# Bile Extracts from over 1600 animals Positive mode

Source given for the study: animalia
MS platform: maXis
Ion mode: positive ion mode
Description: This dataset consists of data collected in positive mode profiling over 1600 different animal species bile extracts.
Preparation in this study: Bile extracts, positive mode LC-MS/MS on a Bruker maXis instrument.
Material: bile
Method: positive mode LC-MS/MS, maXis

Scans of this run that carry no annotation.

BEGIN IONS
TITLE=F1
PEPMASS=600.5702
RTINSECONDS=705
135.0060 3
158.9635 10
191.0660 2
226.9511 20
500.5305 3
556.1781 2
557.4667 3
558.4355 2
559.4376 3
559.4819 3
597.5170 4
598.4669 3
598.5096 2
599.0648 2
600.5700 100
END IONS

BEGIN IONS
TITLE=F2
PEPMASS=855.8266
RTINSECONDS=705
158.9650 18
176.0598 7
226.8883 6
226.9075 7
226.9508 100
243.9460 20
258.9387 6
265.9399 9
294.9507 8
311.9289 10
312.0350 6
362.9201 9
379.9112 14
430.9182 13
447.8839 17
448.9074 8
469.8713 6
498.9172 7
514.8682 7
583.8860 6
600.4734 6
853.7324 7
END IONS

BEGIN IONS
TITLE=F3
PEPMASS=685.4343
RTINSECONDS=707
158.9682 14
162.0467 6
225.9830 6
226.9074 7
226.9500 13
243.9273 7
336.9248 6
608.3983 5
643.4919 7
682.6331 9
682.7083 9
683.4780 10
683.7248 14
685.4273 100
END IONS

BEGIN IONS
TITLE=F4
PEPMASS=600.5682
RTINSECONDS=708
107.9674 2
158.9640 8
200.9460 2
226.9535 13
227.9203 1
260.9548 1
328.8748 1
362.9278 1
501.5126 3
556.4595 2
557.4648 2
558.4728 2
559.5020 1
583.4954 1
598.6371 1
600.5692 100
END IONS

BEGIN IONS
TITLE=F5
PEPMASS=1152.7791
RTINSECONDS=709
158.9550 7
200.9535 7
226.9509 100
227.9566 8
270.9784 8
294.9341 10
308.0018 5
336.9262 8
362.9295 17
401.9398 6
404.9220 9
405.9778 6
430.8983 11
430.9265 12
472.8802 7
498.9057 12
540.8651 7
566.9045 6
608.8515 6
719.8728 7
881.7220 6
881.8264 6
END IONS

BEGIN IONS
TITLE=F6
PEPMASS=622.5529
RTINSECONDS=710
147.0049 26
158.9643 29
200.9497 47
226.9131 25
226.9446 100
268.9422 26
280.9618 27
281.0002 24
539.9769 32
555.4473 26
558.0070 36
579.4472 80
580.4699 27
581.4646 71
582.4731 69
583.4742 79
585.4850 33
619.4940 59
620.4540 38
620.4995 44
620.5535 31
620.5969 39
END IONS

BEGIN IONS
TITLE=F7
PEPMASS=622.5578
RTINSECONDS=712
134.0160 18
158.9634 40
200.9557 45
216.9312 29
226.9539 73
352.9036 25
394.0392 19
539.9776 23
540.0176 42
557.9738 19
579.4493 39
580.3829 17
581.4633 52
582.4684 22
583.4490 18
583.5075 22
584.4536 17
584.5053 39
599.4541 22
619.4917 49
620.4945 46
622.5494 100
END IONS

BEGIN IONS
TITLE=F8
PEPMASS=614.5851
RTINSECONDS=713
144.0765 1
174.9562 1
203.0045 1
226.9571 2
269.2137 1
342.9888 1
343.2146 1
344.2314 1
500.4354 1
500.5081 1
501.5016 1
543.4709 1
571.4914 2
572.4708 2
573.4529 1
573.4978 1
574.5112 1
577.4424 1
614.5865 100
END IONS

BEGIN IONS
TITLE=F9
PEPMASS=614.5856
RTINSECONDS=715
135.0072 1
158.9652 1
226.9427 1
401.2960 1
500.5153 3
501.5293 2
571.4876 3
573.5011 2
611.5089 1
612.5067 1
612.5801 1
614.5849 100
END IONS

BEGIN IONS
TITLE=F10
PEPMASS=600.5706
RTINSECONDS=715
158.9660 6
190.9666 2
226.9496 9
500.5082 2
501.5190 2
558.4396 2
559.4739 1
598.4518 1
598.6269 1
600.5679 100
END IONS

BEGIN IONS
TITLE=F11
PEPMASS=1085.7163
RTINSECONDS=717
158.9631 63
200.9573 9
226.9523 100
227.9657 5
270.9665 7
336.8908 10
336.9145 9
362.9095 9
406.9513 7
422.2853 5
430.9125 17
472.8970 15
474.9280 7
498.9002 7
581.0430 5
626.5007 5
744.8924 5
881.7736 5
END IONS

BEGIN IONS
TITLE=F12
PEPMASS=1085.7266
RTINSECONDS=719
158.9363 9
158.9677 42
200.9516 5
226.9531 100
270.9759 10
294.9543 5
336.9228 7
362.9301 5
406.9584 6
430.9142 7
472.8987 7
540.8196 5
540.8704 5
544.9069 6
608.8647 5
610.9291 5
634.8896 5
702.8879 7
744.8621 5
856.7748 9
881.7720 13
882.7377 6
END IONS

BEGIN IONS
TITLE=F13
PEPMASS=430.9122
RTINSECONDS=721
158.9358 16
158.9657 100
160.0208 5
162.0577 4
226.9535 49
END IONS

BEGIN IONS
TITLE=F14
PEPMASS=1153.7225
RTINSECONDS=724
158.9585 27
200.9547 6
226.9527 100
227.9428 6
268.8978 5
294.9346 29
295.9480 5
336.9301 7
362.9098 7
404.9165 13
430.8832 8
430.9205 10
433.8755 5
472.8829 10
474.9095 5
540.8929 9
608.8739 6
676.8608 7
856.8304 7
881.5779 7
881.7647 12
882.7156 6
END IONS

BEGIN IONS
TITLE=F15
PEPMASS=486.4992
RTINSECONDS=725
158.9654 5
163.0751 3
213.0091 8
226.9517 3
486.5001 100
END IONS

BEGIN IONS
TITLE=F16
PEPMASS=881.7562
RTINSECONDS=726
135.0058 10
158.9634 15
200.9536 57
226.9486 39
268.9437 5
270.9796 15
336.9268 23
338.8458 5
353.9228 6
362.9337 9
430.9088 6
472.8967 8
577.5135 17
578.5154 12
599.4037 6
599.4700 12
600.5041 11
603.5189 5
625.4595 9
625.5177 10
626.5094 5
881.7590 100
END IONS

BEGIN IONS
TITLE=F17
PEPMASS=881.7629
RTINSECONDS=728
97.1018 9
158.9676 14
200.9528 53
226.9520 48
243.9466 10
265.2544 9
270.9738 22
294.9236 7
336.9276 29
362.9230 14
404.8896 10
404.9181 13
420.8895 7
472.9240 10
577.5088 18
599.4559 11
599.5047 35
600.4951 9
603.5487 8
625.5177 19
626.5138 9
881.7608 100
END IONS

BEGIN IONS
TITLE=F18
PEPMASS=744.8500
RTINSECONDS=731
158.9645 5
200.9532 100
216.9218 5
226.9553 17
227.9566 4
243.9490 5
268.9485 7
270.9507 3
270.9828 6
336.9261 42
338.9348 7
362.9289 5
401.1568 3
404.8428 3
404.9142 19
430.9159 4
437.1864 4
446.9081 3
472.8877 11
541.8315 4
582.8964 3
END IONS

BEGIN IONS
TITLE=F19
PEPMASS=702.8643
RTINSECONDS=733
158.9651 26
200.9501 3
226.9527 100
227.9498 2
228.9570 3
294.9364 4
362.9269 12
430.9204 3
END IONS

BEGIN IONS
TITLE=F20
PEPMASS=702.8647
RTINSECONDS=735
158.9655 24
226.9519 100
227.9532 3
294.9379 4
362.9259 11
430.9128 4
END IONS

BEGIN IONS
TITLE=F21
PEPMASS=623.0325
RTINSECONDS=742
245.9215 7
269.9387 8
274.9239 11
282.8889 8
287.9434 8
289.9392 12
331.9602 10
333.9366 7
351.9541 8
393.9693 40
395.9692 8
413.9801 15
415.9701 13
455.9936 20
475.9933 29
477.9900 42
540.0065 95
540.9713 7
541.0181 7
557.9670 10
558.0162 26
623.0350 100
END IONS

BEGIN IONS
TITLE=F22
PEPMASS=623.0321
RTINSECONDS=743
168.0033 9
247.9401 7
287.9521 9
289.9438 8
292.9252 9
329.9480 7
331.9563 12
333.9475 8
351.9601 13
371.9699 6
373.9557 8
393.9670 35
413.9806 11
415.9719 25
455.9888 28
457.9880 13
475.9952 24
477.9853 40
540.0052 100
541.0091 15
558.0179 33
623.0303 90
END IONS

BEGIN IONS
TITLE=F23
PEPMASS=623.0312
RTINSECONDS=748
204.9741 5
287.9440 7
289.9424 8
311.9456 5
331.9591 16
351.9625 12
353.9511 6
391.9697 5
393.9718 20
411.9866 6
413.9791 14
414.9711 5
415.9749 21
455.9878 23
457.9893 6
475.9962 24
477.9929 40
478.9934 6
540.0067 100
541.0115 15
558.0102 37
623.0327 96
END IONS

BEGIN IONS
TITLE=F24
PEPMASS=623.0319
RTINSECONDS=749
289.9452 11
291.9442 5
331.9540 17
333.9453 5
351.9585 8
352.9500 5
353.9567 8
393.9696 27
395.9662 6
413.9783 18
414.9702 5
415.9757 20
455.9925 20
457.9834 8
475.9926 18
477.9890 43
478.9771 9
539.9010 7
540.0067 100
541.0084 14
558.0181 34
623.0319 83
END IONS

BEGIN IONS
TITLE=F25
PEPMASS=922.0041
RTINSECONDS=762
301.0892 9
301.1402 100
302.1170 5
302.1529 16
303.1459 7
643.8676 7
644.0120 10
645.0264 6
922.0149 52
END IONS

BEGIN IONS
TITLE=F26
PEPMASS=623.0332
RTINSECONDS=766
269.9369 6
287.9456 4
289.9452 6
290.9299 5
292.9258 4
331.9544 15
333.9503 6
351.9608 10
353.9530 5
373.9643 5
393.9695 23
395.9684 5
413.9763 14
415.9708 14
455.9868 18
457.9879 7
475.9944 25
477.9897 33
540.0067 100
541.0102 10
558.0155 32
623.0327 78
END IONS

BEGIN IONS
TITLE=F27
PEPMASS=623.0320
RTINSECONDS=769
269.9375 5
287.9470 5
289.9404 7
290.9318 7
331.9551 12
351.9556 9
353.9532 6
373.9662 5
393.9720 22
395.9653 6
413.9766 15
415.9720 14
416.9601 5
455.9882 20
475.9934 24
477.9912 36
478.9814 6
540.0064 100
541.0042 10
558.0179 31
559.0210 5
623.0328 89
END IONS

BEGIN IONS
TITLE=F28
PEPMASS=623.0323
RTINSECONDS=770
287.9498 6
289.9415 8
290.9294 5
291.9390 5
331.9535 14
333.9470 5
351.9591 10
353.9598 6
393.9678 26
395.9635 6
413.9725 17
415.9712 13
455.9867 20
457.9827 7
475.9948 31
477.9881 42
478.9821 7
540.0062 100
541.0054 10
558.0173 34
559.0181 5
623.0317 89
END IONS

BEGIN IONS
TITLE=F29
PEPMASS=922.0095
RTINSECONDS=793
301.0824 11
301.1310 48
302.1374 12
602.0392 5
622.0151 10
644.0060 7
789.7992 5
922.0081 100
END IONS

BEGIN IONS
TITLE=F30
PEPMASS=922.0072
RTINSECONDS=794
224.9403 5
301.0204 6
301.0638 6
301.1420 64
302.0996 5
302.1458 14
595.4473 5
635.3904 6
643.9778 10
922.0135 100
END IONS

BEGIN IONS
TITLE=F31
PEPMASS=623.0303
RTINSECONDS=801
269.9361 6
287.9453 6
289.9409 9
290.9273 5
331.9508 13
333.9475 5
351.9582 9
353.9528 6
393.9690 25
395.9634 5
413.9756 16
415.9731 16
455.9880 25
457.9814 8
475.9956 25
477.9861 42
478.9828 6
540.0052 100
541.0096 12
558.0167 34
559.0208 6
623.0321 94
END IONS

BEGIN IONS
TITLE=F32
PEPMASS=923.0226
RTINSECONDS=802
258.9521 18
271.0169 22
301.1477 100
464.7575 20
496.6667 18
643.9865 29
923.0266 76
END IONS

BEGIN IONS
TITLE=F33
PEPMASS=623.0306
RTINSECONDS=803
269.9370 5
287.9484 4
289.9413 9
311.9480 4
331.9536 10
351.9609 10
353.9551 6
373.9666 5
393.9697 22
413.9770 12
415.9725 15
455.9880 17
457.9850 7
475.9940 23
477.9885 37
478.9872 5
539.9074 5
540.0071 100
541.0094 13
558.0165 34
559.0108 5
623.0305 84
END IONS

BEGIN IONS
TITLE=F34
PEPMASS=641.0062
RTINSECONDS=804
316.1754 32
365.1152 20
581.9700 24
602.0208 100
END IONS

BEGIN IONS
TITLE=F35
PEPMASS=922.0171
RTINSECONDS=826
105.0696 5
242.9499 5
301.0975 6
301.1428 35
302.1329 8
302.1546 9
622.0302 6
677.9712 5
922.0083 100
END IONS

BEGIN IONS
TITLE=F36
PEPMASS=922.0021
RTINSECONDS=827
207.1066 7
301.1069 11
301.1392 49
302.1493 16
401.0172 5
644.0078 7
922.0131 100
END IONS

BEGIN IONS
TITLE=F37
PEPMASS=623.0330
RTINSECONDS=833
125.9913 4
204.9744 4
287.9483 5
289.9455 8
290.9282 5
291.9395 5
331.9550 11
351.9600 8
373.9631 5
393.9697 24
395.9636 5
413.9771 12
415.9764 14
455.9852 20
457.9812 7
475.9921 24
477.9864 41
478.9888 6
540.0068 100
541.0076 11
558.0154 35
623.0331 92
END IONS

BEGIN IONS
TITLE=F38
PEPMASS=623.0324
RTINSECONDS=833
287.9483 5
289.9438 9
291.9353 6
329.9568 6
331.9506 12
333.9478 6
351.9602 9
353.9563 7
393.9677 21
395.9666 6
413.9751 17
415.9732 15
455.9890 19
457.9811 7
475.9953 27
477.9892 40
478.9810 7
540.0065 100
541.0143 12
558.0160 38
559.0235 6
623.0321 99
END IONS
